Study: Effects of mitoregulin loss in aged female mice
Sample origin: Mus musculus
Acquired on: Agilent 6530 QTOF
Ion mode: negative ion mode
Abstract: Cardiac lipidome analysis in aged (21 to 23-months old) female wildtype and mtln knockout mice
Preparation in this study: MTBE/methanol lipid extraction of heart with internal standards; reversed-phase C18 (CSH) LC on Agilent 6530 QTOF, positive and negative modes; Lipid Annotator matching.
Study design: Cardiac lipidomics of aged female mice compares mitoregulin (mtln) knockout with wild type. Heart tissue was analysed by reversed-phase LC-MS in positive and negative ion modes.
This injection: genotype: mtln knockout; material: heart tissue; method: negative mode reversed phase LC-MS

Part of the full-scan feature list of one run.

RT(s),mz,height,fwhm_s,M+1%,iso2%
267,613.5,2.2e3,5,40,-
267,331.3,1.3e3,4,-,-
267,257.2,5.8e2,7,-,-
267,587.5,5.7e2,5,52,-
268,126.9,1.8e4,17,-,-
268,669.4,5.6e2,6,-,-
270,739.4,2.3e3,5,42,-
271,281.2,9.5e3,5,19,-
271,1075.5,1.4e3,4,66,-
271,479.3,1.5e3,6,29,-
271,493.2,5.6e2,5,-,-
272,639.6,1.3e3,5,38,-
273,723.6,1.9e3,6,45,-
273,524.3,7.4e2,4,-,-
273,564.3,5.4e2,3,-,-
273,393.3,2.2e3,5,23,-
273,395.3,9.4e2,6,-,-
274,403.3,5.6e3,6,24,-
276,492.3,6.1e2,6,-,-
279,501.2,1.1e3,6,45,-
279,519.2,7.7e2,6,54,-
281,733.3,7.4e2,6,48,-
281,205.1,7.0e2,4,-,-
282,697.4,3.3e3,4,45,17
282,743.4,1.2e3,4,49,-
289,663.4,2.1e3,5,36,-
293,423.3,1.0e3,4,-,-
297,1059.5,1.6e3,6,62,23
303,412.3,1.7e4,6,23,4
303,402.3,1.3e3,5,-,-
303,887.5,6.6e2,6,84,-
304,443.2,3.4e5,6,34,13
304,489.3,4.8e3,6,35,17
304,481.2,1.8e3,7,36,-
304,585.3,6.8e2,5,45,-
305,479.2,3.5e3,7,41,-
305,982.7,3.0e3,6,79,-
309,1077.8,2.5e3,4,70,-
310,905.8,3.9e3,4,62,-
310,402.3,2.3e3,4,32,-
310,404.3,7.7e2,5,-,-
310,538.4,1.1e5,4,26,4
310,865.5,4.2e4,4,46,12
310,791.5,3.4e3,6,42,12
310,952.6,1.2e3,4,56,-
310,606.4,6.7e2,6,-,-
311,767.5,3.3e3,6,47,12
311,650.6,1.9e3,5,44,-
311,339.2,1.1e3,6,-,-
311,822.5,5.9e2,5,53,-
312,283.3,8.8e4,5,15,2
312,124.0,5.3e3,5,-,-
312,987.6,3.9e3,4,55,21
312,311.2,1.9e3,6,17,-
312,325.2,1.7e3,6,21,-
312,377.3,1.3e3,7,28,-
312,985.6,1.3e3,5,67,-
312,329.3,1.3e3,6,-,-
312,778.5,9.7e2,6,60,-
312,804.5,9.2e2,6,59,-
312,297.2,7.4e2,6,-,-
312,459.2,5.7e2,6,-,-
312,564.4,2.8e3,4,41,-
312,567.5,1.4e3,6,44,-
312,697.5,8.9e2,6,45,-
313,126.9,2.3e4,11,-,-
313,841.5,1.6e4,4,49,13
313,560.4,1.9e3,4,31,-
313,577.2,1.7e3,5,45,24
316,868.5,2.3e3,5,25,-
318,817.5,1.8e4,5,45,11
318,604.5,1.7e3,5,38,-
318,677.4,1.1e3,7,35,-
322,913.6,1.4e3,5,61,-
324,915.6,2.7e3,5,57,21
324,1043.5,1.1e3,5,63,-
325,580.3,8.0e2,5,-,-
327,793.5,1.4e3,9,51,-
329,691.4,5.1e3,5,36,-
331,517.3,6.0e3,5,42,21
333,769.5,6.0e3,8,46,12
335,1351.7,9.2e2,5,73,-
335,663.1,6.7e2,4,50,-
337,896.5,9.0e2,6,63,-
337,346.2,7.5e2,4,-,-
337,564.3,4.9e3,5,40,9
337,549.2,3.4e3,7,43,25
343,605.4,9.6e2,5,45,-
344,872.5,6.3e3,8,52,16
345,663.1,7.3e2,5,-,-
348,821.6,4.0e3,6,51,16
349,819.5,3.8e3,8,48,-
351,440.4,5.3e2,4,-,-
353,719.5,1.3e3,6,51,-
354,922.6,6.6e3,6,56,19
354,784.5,7.1e3,6,47,12
358,969.6,5.5e2,4,60,-
359,822.5,6.5e3,6,48,-
359,795.5,7.4e2,9,56,-
359,483.3,1.5e3,8,42,27
